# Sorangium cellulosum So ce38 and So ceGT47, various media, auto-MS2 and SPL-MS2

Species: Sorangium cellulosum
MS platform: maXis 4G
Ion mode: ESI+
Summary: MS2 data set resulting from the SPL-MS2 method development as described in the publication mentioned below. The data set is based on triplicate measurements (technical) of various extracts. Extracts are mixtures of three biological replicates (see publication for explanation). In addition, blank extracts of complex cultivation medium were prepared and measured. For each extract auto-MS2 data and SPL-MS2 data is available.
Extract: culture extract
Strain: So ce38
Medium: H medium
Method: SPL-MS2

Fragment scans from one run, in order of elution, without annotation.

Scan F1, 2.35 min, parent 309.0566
strong (>30%): 205.097
medium (5-30%): 163.050 173.129 177.103 185.163 201.123 204.135 206.101
weak (<5%): 162.083 177.067 228.171 303.203

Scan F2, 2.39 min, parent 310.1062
strong (>30%): 205.097
medium (5-30%): 177.066 177.103 206.100
weak (<5%): 149.072 162.080 163.050 178.107 190.075 205.149 245.147 291.171 307.165

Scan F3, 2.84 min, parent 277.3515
strong (>30%): 213.124
medium (5-30%): 214.128 215.126 226.156 253.166 254.151 264.130
weak (<5%): 209.129

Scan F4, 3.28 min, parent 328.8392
strong (>30%): 253.165 270.192
medium (5-30%): 180.152 211.143 213.122 225.171 229.098 254.168 284.164 297.204 306.704 312.202 327.238

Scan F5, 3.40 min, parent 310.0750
strong (>30%): 205.097
medium (5-30%): 163.050 177.102 206.099
weak (<5%): 149.072 156.884 160.076 164.069 177.068 190.071 307.176

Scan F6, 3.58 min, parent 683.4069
strong (>30%): 226.118 358.172
medium (5-30%): 199.179 227.176 261.119 341.144 359.174 457.239 683.406
weak (<5%): 198.124 244.091 326.240 342.152 458.244

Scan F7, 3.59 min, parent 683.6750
strong (>30%): 358.172
medium (5-30%): 226.119 227.175 261.120 341.145 359.175 457.240 497.272
weak (<5%): 199.178 228.177 244.091 326.241 484.310 533.781

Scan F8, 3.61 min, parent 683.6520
strong (>30%): 358.172
medium (5-30%): 199.180 226.118 227.175 243.106 261.118 341.145 359.174 454.258 457.239
weak (<5%): 244.095 325.187 458.242 498.276

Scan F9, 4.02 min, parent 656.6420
strong (>30%): 213.159 216.097 329.180 410.238 428.249 513.338 541.333
medium (5-30%): 185.165 299.210 300.191 317.218 429.253 442.264 542.333

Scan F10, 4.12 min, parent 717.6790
strong (>30%): 505.240
medium (5-30%): 198.123 226.118 280.127 340.161 341.145 408.186 488.211 506.243 507.244 604.303
weak (<5%): 391.159 461.223 601.301

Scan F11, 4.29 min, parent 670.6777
strong (>30%): 274.140 298.212
medium (5-30%): 199.107 227.175 228.178 275.141 299.215 369.284 373.206 397.279 398.282 405.757
weak (<5%): 199.179 300.216

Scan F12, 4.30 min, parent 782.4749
strong (>30%): 358.171
medium (5-30%): 226.119 227.176 326.242 359.173 360.176 425.311 457.239 782.473
weak (<5%): 228.179 298.205 327.242 341.148 426.317
